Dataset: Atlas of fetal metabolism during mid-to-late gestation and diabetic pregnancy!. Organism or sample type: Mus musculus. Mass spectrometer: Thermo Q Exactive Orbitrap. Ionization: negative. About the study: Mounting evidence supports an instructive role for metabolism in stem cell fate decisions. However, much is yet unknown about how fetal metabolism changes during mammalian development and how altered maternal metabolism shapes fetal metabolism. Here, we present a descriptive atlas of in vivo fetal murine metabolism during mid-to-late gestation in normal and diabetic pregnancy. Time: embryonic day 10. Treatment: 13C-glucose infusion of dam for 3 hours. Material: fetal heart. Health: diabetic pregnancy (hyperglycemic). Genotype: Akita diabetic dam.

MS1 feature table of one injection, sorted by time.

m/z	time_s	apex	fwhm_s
76.969	474	9.1e4	31
96.978	474	8.4e4	22
397.113	474	7.8e4	16
148.072	474	7.2e4	16
243.061	474	7.2e4	19
146.035	474	7.1e4	19
105.065	474	5.5e4	13
361.101	474	5.2e4	12
357.133	474	5.1e4	25
244.101	474	4.9e4	25
477.167	474	4.8e4	16
226.047	474	4.7e4	19
225.998	474	4.2e4	19
110.023	474	3.9e4	60
72.008	474	3.0e4	22
172.957	474	3.0e4	25
318.090	474	2.9e4	13
224.019	474	2.9e4	28
107.049	474	2.2e4	61
130.041	478	4.3e5	16
129.037	478	4.1e5	19
103.058	478	3.6e5	19
146.025	478	3.5e5	19
74.023	478	3.3e5	19
146.040	478	3.2e5	16
152.010	478	3.1e5	19
146.038	478	3.0e5	19
225.064	478	2.9e5	22
168.042	478	2.7e5	22
258.038	478	2.7e5	16
331.118	478	2.4e5	19
145.997	478	1.9e5	13
427.124	478	1.8e5	16
280.035	478	1.6e5	19
104.061	478	1.5e5	19
146.069	478	1.5e5	16
168.026	478	1.4e5	25
228.063	478	1.2e5	19
293.098	478	1.2e5	16
200.068	478	1.2e5	19
146.037	478	1.1e5	19
200.055	478	1.1e5	22
95.960	478	1.1e5	19
315.080	478	1.0e5	25
146.032	478	1.0e5	16
365.124	478	8.4e4	16
186.039	478	8.2e4	44
659.229	478	8.1e4	16
441.103	478	7.9e4	16
476.164	478	7.8e4	16
295.105	478	7.1e4	16
98.972	478	7.0e4	19
317.087	478	6.8e4	22
660.233	478	6.8e4	13
235.045	478	6.6e4	38
661.236	478	6.5e4	13
316.083	478	6.5e4	22
188.961	478	6.4e4	22
351.093	478	6.0e4	22
294.101	478	5.4e4	16
695.242	478	5.3e4	13
478.170	478	5.1e4	13
106.041	478	5.1e4	16
112.960	478	4.7e4	89
170.020	478	4.7e4	22
302.044	478	4.6e4	13
169.030	478	4.4e4	22
242.079	478	4.3e4	19
301.115	478	4.3e4	19
180.951	478	4.1e4	32
162.030	478	3.9e4	52
349.119	478	3.5e4	28
203.019	478	3.4e4	28
182.980	478	3.4e4	61
280.020	478	3.3e4	13
220.146	478	3.0e4	67
245.055	478	2.8e4	13
221.019	478	2.8e4	22
197.807	481	3.9e5	19
199.804	481	2.1e5	44
294.050	481	2.1e5	19
146.052	481	1.9e5	22
116.070	481	8.8e4	75
117.054	481	8.0e4	25
167.056	481	6.6e4	102
190.035	481	5.8e4	69
219.050	481	5.5e4	38
267.072	481	5.4e4	41
96.965	481	5.1e4	19
127.039	481	4.4e4	50
247.093	481	4.2e4	28
170.033	481	3.8e4	22
498.146	481	3.2e4	22
211.024	484	3.4e5	19
343.126	484	2.0e5	16
297.082	484	1.3e5	22
272.053	484	8.1e4	13
182.971	484	7.7e4	67
283.104	484	7.0e4	16
343.090	484	4.7e4	13
174.071	484	4.6e4	16
123.901	484	3.9e4	86
144.974	484	3.7e4	64
127.002	484	3.3e4	13
244.022	484	3.1e4	19
170.081	484	2.9e4	67
185.154	484	2.5e4	58
115.002	487	4.0e5	22
130.050	487	3.9e5	19
166.028	487	2.3e5	22
114.018	487	2.1e5	19
334.125	487	1.7e5	16
321.087	487	1.1e5	22
178.053	487	9.9e4	16
182.988	487	9.2e4	69
196.024	487	9.0e4	58
183.029	487	8.5e4	28
131.081	487	8.4e4	19
301.065	487	8.2e4	13
213.016	487	6.5e4	22
175.037	487	6.5e4	16
303.071	487	5.6e4	13
382.099	487	3.7e4	13
251.077	487	3.4e4	16
184.932	487	3.1e4	60
182.974	487	2.9e4	39
134.046	490	2.4e5	25
315.095	490	1.9e5	16
132.024	490	1.3e5	19
174.063	490	1.3e5	19
132.025	490	1.1e5	16
243.098	490	8.6e4	19
182.042	490	7.3e4	22
247.039	490	7.0e4	16
116.006	490	6.9e4	19
147.019	490	5.7e4	32
211.035	490	5.1e4	38
330.999	490	4.4e4	96
204.004	490	3.9e4	36
117.009	490	3.2e4	16
357.104	490	2.9e4	26
278.051	490	2.2e4	13
85.003	490	2.1e4	39
300.048	493	1.9e5	26
189.039	493	1.5e5	53
287.049	493	1.4e5	13
154.011	493	1.3e5	16
289.056	493	7.5e4	22
152.034	493	6.2e4	108
343.117	493	5.4e4	16
323.061	493	4.3e4	13
337.077	493	4.2e4	16
218.030	493	3.7e4	35
187.024	493	3.7e4	38
474.145	493	3.7e4	13
306.049	493	3.6e4	13
182.930	493	3.3e4	67
211.000	493	3.2e4	16
328.058	493	2.1e4	19
142.995	493	1.6e4	22
206.008	496	1.3e5	26
366.067	496	8.9e4	16
191.009	496	8.4e4	16
184.035	496	7.3e4	19
137.023	496	7.1e4	32
384.077	496	6.0e4	13
264.040	496	5.6e4	16
304.044	496	5.4e4	13
168.029	496	5.3e4	19
155.014	496	3.9e4	13
162.039	496	3.7e4	35
374.085	496	3.1e4	13
274.104	500	4.5e5	19
111.007	500	3.4e5	29
174.015	500	3.0e5	16
165.039	500	2.3e5	33
190.013	500	2.0e5	19
304.060	500	1.9e5	19
558.063	500	1.3e5	19
487.098	500	1.0e5	19
260.023	500	9.8e4	22
209.008	500	8.7e4	42
280.103	500	8.4e4	16
496.086	500	7.7e4	16
292.062	500	7.0e4	16
154.024	500	6.8e4	19
83.012	500	5.8e4	33
190.988	500	5.5e4	16
337.041	500	5.1e4	22
158.951	500	5.0e4	16
355.051	500	4.5e4	26
191.026	500	4.0e4	22
533.134	500	3.6e4	16
402.106	500	3.5e4	19
202.034	500	3.5e4	33
208.045	500	3.5e4	26
192.987	500	3.5e4	13
308.098	500	3.2e4	16
129.002	500	2.7e4	29
116.958	500	2.5e4	48
